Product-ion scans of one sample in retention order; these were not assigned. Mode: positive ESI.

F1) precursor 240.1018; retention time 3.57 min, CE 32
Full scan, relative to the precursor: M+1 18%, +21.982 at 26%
240.1019/100; 226.0496/1; 60.0278/1; 168.9922/1; 113.0354/1; 150.9826/1; 75.0439/1; 60.0218/1; 61.0652/1; 57.0340/1

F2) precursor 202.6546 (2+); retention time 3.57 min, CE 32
129.1387/100; 112.1121/71; 192.1021/23; 156.1381/15; 146.0963/14; 189.0005/9; 84.0807/6; 85.0760/5; 58.0656/4; 170.9907/3; 185.0057/3; 120.0807/3

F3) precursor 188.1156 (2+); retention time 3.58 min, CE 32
129.1025/100; 70.0289/98; 86.0965/96; 84.0808/94; 260.1962/58; 147.1130/36; 173.9931/27; 74.0236/25; 87.1004/23; 243.1718/20; 143.1258/16; 117.0742/14; 130.0868/13; 69.0701/12

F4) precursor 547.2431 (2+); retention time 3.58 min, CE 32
547.2404/100; 483.1954/28; 110.0715/22; 129.1025/11; 84.0807/10; 483.7013/9; 538.7333/7; 252.0606/7; 538.2349/7; 119.0818/5; 705.7784/5; 209.1399/4; 532.5488/4; 84.0442/4

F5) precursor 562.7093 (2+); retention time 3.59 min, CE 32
110.0718/100; 541.2805/90; 130.0661/73; 129.1022/72; 540.6945/71; 439.6571/61; 84.0810/59; 532.1830/50; 181.0706/37; 661.3401/35; 393.0613/32; 553.7036/28; 426.6603/28; 448.6671/25

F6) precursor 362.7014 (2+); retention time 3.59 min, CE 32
86.0959/100; 110.0708/78; 185.1646/70; 106.0498/59; 362.6990/54; 84.0805/53; 512.2452/50; 187.1444/48; 88.0393/47; 129.1028/44; 201.1229/35; 120.0799/32; 72.0807/31; 84.0440/29

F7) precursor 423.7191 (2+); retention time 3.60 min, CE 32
414.7156/100; 423.7195/99; 110.0712/74; 159.0765/68; 84.0447/64; 88.0393/48; 129.1024/46; 136.0759/44; 84.0805/32; 70.0290/23; 358.1737/23; 415.2175/23; 141.0661/22; 70.0655/22

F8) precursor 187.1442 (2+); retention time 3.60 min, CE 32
86.0964/100; 101.0711/73; 172.9922/72; 187.1441/67; 142.1227/56; 116.0705/44; 147.1129/32; 74.0602/22; 129.1020/21; 143.1179/21; 130.0865/18; 80.9451/15; 84.0811/15; 154.9824/14

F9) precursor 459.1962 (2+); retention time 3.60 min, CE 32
129.1025/100; 229.0819/78; 185.0923/66; 262.1404/48; 102.0551/45; 84.0446/44; 661.3190/44; 84.0808/43; 72.0810/38; 240.1346/32; 213.0873/27; 101.0711/25; 239.1511/24; 257.0763/23

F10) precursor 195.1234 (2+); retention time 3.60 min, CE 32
149.9613/100; 105.9349/56; 167.9719/29; 84.9599/23; 187.1336/22; 84.0805/21; 238.1569/19; 140.6050/18; 129.1018/17; 84.0449/17; 89.9401/17; 163.6080/16; 86.0965/14; 123.9451/14

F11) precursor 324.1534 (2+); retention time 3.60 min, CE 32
187.1079/100; 433.2044/73; 301.6912/30; 278.6886/30; 72.0809/24; 88.0398/24; 84.0446/23; 127.0870/19; 70.0654/18; 142.0870/18; 102.0551/17; 434.2045/12; 415.1942/11; 112.0869/10

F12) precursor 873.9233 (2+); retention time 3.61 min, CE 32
873.9148/100; 187.1444/19; 766.8607/16; 767.3538/12; 1532.6768/5; 758.3588/4; 865.4246/4; 129.1018/4; 1533.6857/3; 758.8416/3; 767.8366/3; 864.9305/2; 702.8101/2; 694.2959/2

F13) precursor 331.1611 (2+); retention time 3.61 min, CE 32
183.1128/100; 84.0445/97; 102.0551/84; 397.1824/44; 130.0503/44; 367.2083/41; 72.0807/40; 496.2522/38; 70.0653/29; 112.0873/25; 115.0870/22; 468.2552/21; 304.1459/21; 129.1031/20

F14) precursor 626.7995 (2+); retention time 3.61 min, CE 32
626.8016/100; 136.0766/12; 562.7721/10; 618.2952/8; 563.2725/6; 110.0719/5; 617.7910/4; 129.1016/4; 147.0772/4; 923.4587/3; 187.1446/3; 186.7112/2; 216.4216/2

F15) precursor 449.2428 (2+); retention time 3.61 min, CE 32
110.0715/100; 449.2433/95; 399.7089/72; 237.1352/70; 129.1023/64; 166.0617/48; 661.3582/33; 147.0765/28; 220.1087/27; 130.0497/24; 400.2105/24; 216.1341/23; 431.7234/22; 84.0810/20

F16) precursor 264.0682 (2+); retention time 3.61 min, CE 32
85.0285/100; 205.0534/29; 75.0264/22; 103.0212/19; 60.0811/15; 121.0317/8; 144.1023/8; 120.0806/7; 202.1089/5; 156.0818/4; 135.0482/4; 206.0920/3; 132.0804/3; 84.0441/3

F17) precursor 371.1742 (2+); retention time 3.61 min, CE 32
110.0717/100; 106.0504/62; 84.0804/51; 120.0812/41; 129.1025/38; 86.0961/29; 87.0550/21; 112.1123/20; 70.0653/18; 362.6927/18; 129.1365/17; 60.0442/16; 84.0440/16; 130.0657/16

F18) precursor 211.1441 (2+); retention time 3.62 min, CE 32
211.1440/100; 165.0659/46; 196.9213/15; 70.0653/14; 229.0029/12; 183.1497/10; 86.0964/9; 214.9297/6; 156.0772/5; 272.8303/4; 119.3428/3

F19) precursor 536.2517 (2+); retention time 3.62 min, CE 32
536.2540/100; 110.0717/61; 421.7146/32; 527.2415/27; 527.7379/22; 84.0811/16; 422.2189/14; 129.1032/14; 590.3416/13; 705.3622/12; 528.2351/12; 577.2703/9; 479.2370/9; 462.2408/8

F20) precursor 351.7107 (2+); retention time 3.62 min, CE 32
295.1561/100; 84.0444/53; 102.0552/28; 86.0964/28; 286.1508/27; 295.6579/26; 70.0652/25; 222.6561/24; 343.1866/24; 342.6928/23; 287.1802/23; 286.6461/21; 166.1135/17; 112.0870/17

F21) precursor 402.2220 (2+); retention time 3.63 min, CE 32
402.2219/100; 345.6800/37; 74.0602/13; 287.1785/11; 222.6563/9; 346.1802/8; 84.0445/7; 203.1025/7; 70.0654/6; 323.6654/6; 230.6345/6; 166.1150/6; 380.2061/5; 102.0555/4

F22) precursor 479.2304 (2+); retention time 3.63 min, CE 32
479.2303/100; 110.0714/66; 253.0932/51; 421.7172/26; 470.2260/20; 225.0982/19; 705.3707/18; 84.0445/17; 590.3414/14; 236.0668/14; 84.0808/13; 462.2398/11; 470.7293/11; 130.0482/11

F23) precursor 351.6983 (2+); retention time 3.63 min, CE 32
351.6982/100; 295.1560/42; 84.0444/21; 86.0964/11; 287.1773/11; 342.6931/10; 295.6576/10; 102.0551/10; 286.1511/10; 343.1878/9; 70.0651/9; 222.6551/7; 313.1684/7; 166.1138/7

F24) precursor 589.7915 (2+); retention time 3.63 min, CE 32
589.7885/100; 187.1443/51; 777.8535/26; 581.2773/26; 110.0717/22; 775.8419/20; 129.1019/17; 84.0808/15; 778.3479/13; 581.7725/12; 147.0763/11; 101.0714/11; 584.2598/9; 518.8984/9

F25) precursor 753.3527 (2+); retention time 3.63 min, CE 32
646.2867/100; 753.3556/75; 187.1442/44; 646.7886/41; 110.0713/15; 1291.5646/13; 276.1566/9; 572.7581/8; 195.0885/8; 129.1028/7; 215.1388/7; 637.2770/6; 428.1808/6; 1292.5674/5

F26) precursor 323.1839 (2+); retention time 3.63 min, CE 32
301.1888/100; 278.1864/89; 269.1818/34; 301.6903/33; 110.0716/30; 278.6875/25; 95.0606/23; 269.6800/16; 292.1834/10; 260.1748/8; 308.8961/7; 218.8681/6; 446.2992/5; 130.0656/5

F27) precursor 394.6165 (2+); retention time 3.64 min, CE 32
60.0447/100; 394.6125/71; 102.0550/61; 147.0764/54; 503.2648/51; 84.0444/34; 494.7434/31; 129.0658/24; 110.0715/23; 175.0696/20; 330.0928/20; 74.0601/20; 546.7747/19; 385.6095/17

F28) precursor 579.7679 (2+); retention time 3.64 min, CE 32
579.7706/100; 110.0712/49; 465.2404/17; 571.2573/16; 129.1019/14; 570.7652/10; 677.3774/10; 253.0940/9; 465.7354/9; 792.3984/8; 84.0809/7; 571.7444/6; 527.2551/5; 562.2478/4

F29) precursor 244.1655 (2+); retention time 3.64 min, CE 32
86.0964/100; 275.1713/42; 229.9290/37; 185.1654/37; 129.1027/35; 204.1338/31; 72.0806/30; 185.9098/28; 198.1311/27; 84.0447/26; 130.0865/26; 226.0699/25; 84.0809/21; 230.0040/20

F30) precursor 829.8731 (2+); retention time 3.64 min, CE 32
445.2434/100; 1258.5300/85; 141.0678/61; 129.1033/58; 215.7073/50; 263.8652/48; 813.3318/46; 261.1543/44; 125.8250/43; 195.0371/43; 241.3964/43; 443.9973/41; 204.8027/39; 143.9144/36

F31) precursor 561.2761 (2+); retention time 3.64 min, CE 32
147.0766/100; 130.0501/60; 84.0445/17; 129.1024/17; 362.1670/15; 84.0810/13; 218.1134/13; 975.4823/11; 101.0711/10; 760.3834/8; 216.1352/8; 561.2827/6; 275.1349/6; 201.0872/6

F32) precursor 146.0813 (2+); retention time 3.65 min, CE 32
146.0815/100; 100.1122/98; 118.0652/78; 100.0470/65; 86.0599/57; 128.0702/52; 111.0442/49; 81.0336/48; 84.0440/45; 72.0809/42; 100.0750/40; 102.0542/37; 83.0493/32; 84.9596/31

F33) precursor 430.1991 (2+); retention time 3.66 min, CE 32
84.0445/100; 147.0765/88; 130.0499/74; 200.1395/59; 88.0395/40; 228.1338/38; 86.0968/29; 152.0570/28; 110.0711/27; 101.0711/26; 87.0555/26; 129.1028/19; 243.1074/17; 102.0553/16

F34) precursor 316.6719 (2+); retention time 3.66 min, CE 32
74.0602/100; 416.2606/68; 84.0445/56; 203.0490/45; 359.2002/35; 423.7221/33; 70.0654/33; 414.7131/32; 187.1091/30; 100.0213/30; 531.2871/29; 56.0498/25; 213.0698/21; 171.0768/18

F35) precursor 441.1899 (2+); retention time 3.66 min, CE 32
187.1441/100; 70.0653/67; 84.0809/61; 200.1407/55; 86.0964/55; 88.0394/45; 110.0715/44; 516.8920/41; 129.1029/40; 654.2499/29; 517.2347/27; 84.0448/26; 101.0718/23; 87.0556/18

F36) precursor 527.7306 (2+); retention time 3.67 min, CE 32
512.2388/100; 512.5704/99; 110.0716/97; 136.0875/59; 164.0826/51; 512.9092/34; 84.0809/22; 95.0602/19; 200.1401/19; 129.1027/18; 86.0967/13; 263.1487/13; 429.2126/12; 720.3653/12

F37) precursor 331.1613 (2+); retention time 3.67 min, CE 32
183.1139/100; 84.0444/96; 102.0547/78; 367.2080/46; 72.0809/46; 210.0228/35; 496.2513/35; 397.1861/34; 70.0658/32; 242.0473/28; 148.0606/27; 209.0682/24; 415.1905/23; 196.0418/23

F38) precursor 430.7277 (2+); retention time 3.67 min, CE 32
70.0652/100; 110.0714/55; 84.0444/42; 597.7627/26; 129.1024/24; 84.0810/19; 130.0499/18; 156.0760/18; 105.0656/16; 101.0707/15; 147.0763/14; 157.0987/12; 195.0878/11; 382.1780/10

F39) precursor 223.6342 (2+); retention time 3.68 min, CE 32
207.0327/100; 226.0435/89; 227.0214/30; 209.0117/28; 208.0329/20; 156.0775/20; 129.1020/16; 84.0444/13; 110.0712/11; 84.0808/8; 319.1419/7; 240.1348/7; 210.0143/6; 56.0497/5

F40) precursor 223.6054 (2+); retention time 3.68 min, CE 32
207.0326/100; 226.0437/75; 227.0219/26; 209.0119/25; 129.1024/17; 208.0320/17; 156.0772/13; 110.0714/10; 84.0445/8; 84.0812/7; 240.1340/7; 56.0496/6; 228.0221/6; 319.1411/5

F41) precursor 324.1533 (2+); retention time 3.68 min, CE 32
187.1082/100; 433.2048/70; 72.0809/23; 88.0392/21; 84.0444/19; 209.0563/18; 70.0653/18; 127.0872/17; 142.0865/16; 196.0603/15; 102.0550/15; 130.0503/13; 415.1944/12; 434.2079/11

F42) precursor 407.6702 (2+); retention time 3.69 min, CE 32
70.0652/100; 116.0706/56; 88.0391/23; 355.6405/18; 102.0551/17; 501.2377/16; 112.0872/13; 140.0342/13; 255.1094/12; 386.2108/11; 157.0616/11; 113.0706/9; 356.1490/9; 84.0442/9

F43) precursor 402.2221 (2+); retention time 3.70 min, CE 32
402.2253/100; 110.0713/32; 345.6831/28; 129.1017/27; 74.0592/21; 84.0443/21; 156.0777/19; 70.0650/18; 102.0547/18; 310.3221/15; 84.0805/14; 397.8460/14; 168.7855/14; 220.5637/13

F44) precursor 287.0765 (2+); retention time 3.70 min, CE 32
112.0513/100; 136.0628/69; 281.4387/42; 50.8770/40; 226.3385/40

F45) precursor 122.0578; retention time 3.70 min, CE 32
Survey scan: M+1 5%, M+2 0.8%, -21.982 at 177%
95.0490/100; 122.0604/29; 68.2529/16; 52.8619/16; 70.1322/15; 52.5990/15; 54.2824/14; 54.2762/14

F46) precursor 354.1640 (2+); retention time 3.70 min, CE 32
163.0717/100; 60.0446/87; 240.0979/37; 72.0808/37; 129.0659/32; 76.0396/29; 84.0443/29; 392.1559/23; 212.1043/14; 145.0617/13; 410.1669/11; 258.1074/11; 171.0768/11; 341.1488/11

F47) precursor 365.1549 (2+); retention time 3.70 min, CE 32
129.0658/100; 371.1534/97; 84.0448/90; 240.0971/90; 472.2009/82; 163.0716/81; 185.0528/55; 60.0447/50; 102.0552/48; 72.0809/35; 410.1672/30; 347.0379/30; 341.1455/29; 284.1207/29

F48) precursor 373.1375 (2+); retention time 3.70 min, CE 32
364.1322/100; 364.6273/47; 335.6215/20; 84.0445/18; 342.1145/17; 336.1168/12; 355.1280/12; 313.6083/11; 110.0718/10; 72.0809/10; 327.1086/9; 355.6191/9; 129.1023/9; 342.6161/9

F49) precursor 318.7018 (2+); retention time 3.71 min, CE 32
110.0710/100; 296.7079/78; 86.0963/68; 85.0279/58; 218.8710/51; 139.0744/35; 70.0650/32; 205.0813/32; 156.0766/31; 265.1873/28; 84.0442/27; 256.1872/26; 297.2103/25; 92.0373/23

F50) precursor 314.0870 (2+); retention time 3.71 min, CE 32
152.0572/100; 300.0627/99; 150.0770/77; 282.0537/18; 221.1651/12; 284.0338/9; 110.0717/9; 84.0810/9; 281.9472/8; 97.0282/8; 153.0601/7; 54.7595/7; 72.6045/6; 63.8676/6

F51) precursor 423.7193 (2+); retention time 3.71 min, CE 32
423.7190/100; 110.0716/68; 414.7125/44; 84.0445/24; 367.1791/19; 129.1027/18; 358.1719/17; 84.0805/15; 415.2143/14; 72.0811/13; 74.0603/12; 70.0653/12; 86.0967/10; 136.0761/10

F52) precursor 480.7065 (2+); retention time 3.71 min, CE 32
110.0722/100; 136.0757/61; 84.0806/48; 450.1974/44; 84.0443/39; 458.7104/36; 129.1019/31; 365.4006/22; 463.1543/21; 450.6786/21; 239.5239/20

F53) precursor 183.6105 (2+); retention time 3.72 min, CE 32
150.9646/100; 132.9580/77; 137.0790/66; 104.9640/64; 105.9355/56; 110.0717/55; 235.1186/46; 86.0967/45; 201.9226/40; 166.0573/39; 69.0338/37; 149.9611/32; 72.9372/28; 123.9451/27

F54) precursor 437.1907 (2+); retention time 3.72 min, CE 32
437.1908/100; 136.0758/90; 110.0714/38; 84.0445/36; 195.0853/24; 276.1552/16; 102.0551/15; 317.1530/14; 129.1023/13; 84.0808/13; 167.0924/11; 470.2354/11; 428.1850/9; 178.0608/8

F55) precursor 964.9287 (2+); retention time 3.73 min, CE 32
964.9219/100; 209.1397/18; 237.1344/10; 164.1181/8; 956.4146/6; 955.9179/6; 1276.5974/6; 538.2261/5; 352.1620/5; 334.1508/5; 1391.6083/5; 1024.5151/4; 653.2529/4; 253.0929/4

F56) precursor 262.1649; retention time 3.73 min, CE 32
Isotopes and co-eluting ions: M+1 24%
84.0442/100; 85.0281/99; 84.0808/88; 242.9616/54; 120.0805/53; 216.1030/45; 248.9003/43; 82.8863/42; 130.0486/42; 220.9020/40

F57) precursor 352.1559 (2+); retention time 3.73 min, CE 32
110.0715/100; 352.1596/41; 330.1602/40; 334.1481/40; 136.0755/35; 84.0810/17; 209.1418/17; 102.0553/16; 84.0447/16; 129.1020/13; 70.0654/13; 330.6586/12; 290.1585/11; 162.0913/10

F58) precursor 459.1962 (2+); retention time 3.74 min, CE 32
72.0809/100; 136.0758/29; 129.1028/27; 84.0443/25; 110.0714/23; 229.0821/15; 159.0775/12; 185.0937/12; 84.0813/11; 88.0399/11; 262.1416/9; 101.0718/9; 577.8973/9; 102.0555/9

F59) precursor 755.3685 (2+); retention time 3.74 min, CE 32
755.3708/100; 129.1021/19; 110.0707/11; 746.8505/6; 798.3880/5; 661.3248/4; 240.1351/4; 147.0778/3; 682.3450/3; 712.3679/3; 195.0849/3; 691.3235/3; 113.9382/2; 118.3906/2

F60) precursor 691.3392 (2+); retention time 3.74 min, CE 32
691.3404/100; 634.7977/18; 110.0715/12; 129.1025/11; 646.8167/7; 635.2986/6; 218.1509/6; 682.8295/5; 183.1487/4; 682.3312/4; 157.0971/4; 216.0992/4; 101.0708/4; 570.2961/4

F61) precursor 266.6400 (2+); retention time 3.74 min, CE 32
120.0806/100; 183.1115/40; 84.0443/31; 70.0654/18; 367.2070/18; 286.1523/15; 72.0809/14; 302.7641/10; 304.1598/10; 130.0516/10; 193.1478/9; 106.8058/8

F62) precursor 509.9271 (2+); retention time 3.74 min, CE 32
129.1024/100; 84.0808/26; 240.1340/26; 500.2773/18; 186.1237/16; 419.2271/9; 548.2657/9; 647.3333/9; 371.2287/9; 500.7786/9; 760.4159/8; 86.0963/7; 147.0769/7; 234.1089/7

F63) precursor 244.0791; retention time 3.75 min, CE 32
229.9334/100; 185.9107/84; 230.0036/64; 143.0851/54; 198.0932/52; 55.0819/51

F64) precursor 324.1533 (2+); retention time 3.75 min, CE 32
187.1088/100; 433.2009/61; 72.0809/27; 84.0447/24; 88.0397/22; 415.1908/16; 70.0652/16; 127.0869/14; 112.0876/13; 102.0555/12; 266.1227/12; 196.0625/12; 209.0533/12; 142.0863/11

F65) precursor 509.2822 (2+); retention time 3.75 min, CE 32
129.1023/100; 509.2828/43; 240.1341/29; 84.0808/26; 500.2772/23; 186.1237/16; 500.7770/11; 548.2684/11; 419.2241/10; 647.3359/10; 371.2287/10; 760.4207/9; 222.1238/8; 234.1085/8

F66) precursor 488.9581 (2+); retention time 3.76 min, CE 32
110.0715/100; 72.0809/78; 258.1177/64; 70.0652/42; 136.0762/35; 84.0439/35; 129.1026/19; 159.0765/17; 101.0705/17; 84.0808/16; 258.6145/15; 373.6922/14; 156.0767/13; 600.5917/13

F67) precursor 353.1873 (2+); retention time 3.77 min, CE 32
353.1874/100; 404.2614/52; 274.1186/38; 276.1670/34; 130.0659/32; 132.0809/30; 295.6733/29; 143.0454/26; 159.0918/23; 88.0396/21; 344.6740/14; 84.0813/13; 287.1620/12; 170.0599/9

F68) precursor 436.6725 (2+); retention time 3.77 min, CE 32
70.0653/100; 84.0444/54; 227.0652/38; 101.0710/36; 260.1252/34; 163.0714/27; 181.0608/25; 355.1248/25; 185.0921/22; 76.0392/19; 244.0904/19; 157.0975/17; 199.0715/15; 347.1560/13

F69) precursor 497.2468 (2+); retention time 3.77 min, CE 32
497.2466/100; 147.0766/54; 84.0445/46; 130.0500/43; 110.0715/35; 268.1407/31; 488.7336/29; 101.0709/25; 405.1998/19; 86.0966/18; 388.1754/16; 424.2128/15; 847.4193/15; 518.2830/15

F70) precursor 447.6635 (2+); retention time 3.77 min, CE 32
72.0811/100; 70.0655/82; 84.0444/80; 540.2045/74; 369.1386/65; 227.0666/54; 101.0712/54; 181.0596/44; 564.5844/41; 185.0543/40; 110.0717/36; 76.0394/34; 355.1218/30; 199.0723/29

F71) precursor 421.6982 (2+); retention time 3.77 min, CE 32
203.1029/100; 106.0500/60; 129.1024/59; 74.0602/58; 120.0810/58; 612.2980/51; 231.0981/48; 84.0808/39; 140.0707/36; 168.0656/21; 84.0443/19; 60.0447/17; 185.0921/17; 412.6938/15

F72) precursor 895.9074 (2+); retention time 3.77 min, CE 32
895.8954/100; 669.2642/15; 381.1526/9; 668.2626/7; 788.8516/7; 382.1517/6; 652.2325/6; 887.3914/5; 651.2558/5; 638.7957/4; 1139.5273/4; 886.8942/4; 608.2127/4; 789.3543/4

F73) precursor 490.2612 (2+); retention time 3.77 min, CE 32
129.1027/100; 490.2619/97; 110.0710/50; 84.0812/26; 344.1965/23; 72.0815/17; 84.0449/15; 257.1616/14; 186.1252/13; 237.1331/13; 234.1071/12; 156.0768/11; 166.0624/11; 86.0963/10

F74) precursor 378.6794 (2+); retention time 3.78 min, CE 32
156.0756/100; 378.6843/71; 110.0718/68; 203.1029/62; 74.0601/47; 84.0447/45; 231.0995/29; 269.1608/26; 140.0694/24; 84.0810/23; 102.0551/22; 70.0654/21; 101.0711/20; 302.8245/20

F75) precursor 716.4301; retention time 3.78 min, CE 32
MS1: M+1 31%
129.1034/100; 207.5446/96; 65.1570/83

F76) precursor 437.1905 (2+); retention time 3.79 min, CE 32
70.0654/100; 84.0443/61; 227.0654/43; 101.0709/37; 110.0715/34; 260.1263/33; 163.0720/32; 437.1922/31; 136.0761/29; 355.1221/27; 181.0596/26; 185.0932/21; 76.0395/21; 84.0810/18

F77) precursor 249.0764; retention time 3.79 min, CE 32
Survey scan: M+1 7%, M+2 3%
249.0764/100; 231.0656/5; 203.0902/1

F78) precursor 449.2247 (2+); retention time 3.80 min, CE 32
72.0809/100; 449.2255/39; 110.0716/39; 159.0768/18; 136.0754/18; 564.5894/16; 564.9183/15; 84.0443/14; 565.2509/12; 156.0771/12; 70.0289/10; 182.0815/8; 253.0936/6; 101.0714/6

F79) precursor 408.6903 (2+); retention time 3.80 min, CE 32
129.1022/100; 408.6897/36; 84.0810/32; 243.0987/28; 84.0447/28; 328.1159/27; 271.0937/26; 72.0813/23; 546.2935/19; 240.1344/17; 101.0713/17; 399.7022/16; 102.0553/15; 373.1698/15

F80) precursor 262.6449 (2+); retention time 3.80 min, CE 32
60.0446/100; 187.1078/87; 110.0714/79; 251.1501/73; 173.1288/66; 70.0653/46; 231.0655/29; 166.0611/26; 324.1670/26; 86.0964/24; 234.1230/23; 235.1201/21; 306.1555/21; 223.1559/13

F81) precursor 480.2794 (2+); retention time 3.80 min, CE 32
110.0714/100; 129.1020/41; 156.0766/21; 84.0809/20; 254.1365/18; 551.2811/15; 195.0577/13; 70.0651/13; 551.7815/11; 88.0391/10; 84.0448/10; 133.0614/9; 413.5455/9; 104.0534/9

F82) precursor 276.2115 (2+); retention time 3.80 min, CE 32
113.0597/100; 85.0284/70; 115.0646/67; 114.0632/63; 217.0965/45; 86.0318/30; 87.0329/30; 60.0811/18; 216.0952/12; 133.0749/10; 131.0703/9; 132.0736/6; 144.1012/6; 146.1077/6

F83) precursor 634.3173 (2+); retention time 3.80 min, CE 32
110.0708/100; 129.1034/56; 302.7746/53; 590.2552/32; 187.1447/26

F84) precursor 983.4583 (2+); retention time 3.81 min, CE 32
983.4488/100; 876.3869/17; 187.1443/15; 876.8876/12; 428.1783/4; 195.0876/4; 877.3864/4; 758.3516/3; 974.9456/3; 974.4481/3; 823.8749/3; 814.8702/3; 975.4452/2; 930.9276/2

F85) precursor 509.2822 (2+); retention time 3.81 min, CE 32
129.1022/100; 110.0719/88; 187.1449/44; 84.0809/38; 86.0967/26; 84.0443/26; 101.0711/21; 500.2699/19; 371.2238/19; 240.1335/19; 186.1243/18; 878.6237/18; 994.0983/17; 863.9971/17

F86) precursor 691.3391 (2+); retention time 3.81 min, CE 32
691.3392/100; 110.0713/22; 634.8016/18; 129.1021/15; 646.8161/10; 142.1096/10; 635.2976/10; 218.1505/7; 216.0978/7; 101.0709/7; 185.0939/6; 187.1442/6; 1171.5376/6; 930.3018/5

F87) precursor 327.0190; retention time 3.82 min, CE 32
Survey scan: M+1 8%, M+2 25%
195.1066/100; 281.0136/87; 194.1036/79; 238.9672/10; 263.0015/6; 168.9238/5; 299.0206/5; 98.9841/4; 84.0806/4; 192.9605/4; 182.9409/4; 208.9564/3; 256.9806/3

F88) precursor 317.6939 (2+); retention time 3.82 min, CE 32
317.6943/100; 84.0808/36; 85.0286/34; 115.0754/30; 286.1790/29; 241.1073/22; 350.2328/15; 295.1841/15; 139.0757/13; 110.0720/12; 145.0500/12; 69.0702/12; 111.0809/11; 272.1787/11

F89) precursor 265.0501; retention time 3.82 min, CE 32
176.9891/100; 194.9997/87; 247.0311/76; 158.9782/61; 213.0103/21; 232.0071/14; 209.0151/9; 191.0052/8; 222.9925/6; 72.0807/6; 129.1018/6; 145.0166/6; 190.9676/5; 98.9752/5

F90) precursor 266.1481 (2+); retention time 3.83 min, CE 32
248.0799/100; 248.0312/91; 177.9914/73; 196.0003/62; 284.0558/58; 176.9887/44; 159.9799/39; 84.0441/34; 230.0658/30; 158.9786/28; 72.0807/26; 183.1132/26; 135.0692/21; 194.9994/21

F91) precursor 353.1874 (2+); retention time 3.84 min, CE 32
353.1898/100; 404.2589/49; 84.0810/31; 274.1214/26; 276.1667/24; 295.6771/23; 88.0391/22; 143.0450/21; 132.0812/21; 129.1025/18; 130.0657/18; 159.0908/17; 86.0967/16; 287.1644/13

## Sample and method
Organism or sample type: Homo sapiens
Acquired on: Thermo Q Exactive HF-X Orbitrap
Material: seminal plasma
Clinical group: normal semen quality
Birth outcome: Not-live birth
This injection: seminal quality: NSQ
Project: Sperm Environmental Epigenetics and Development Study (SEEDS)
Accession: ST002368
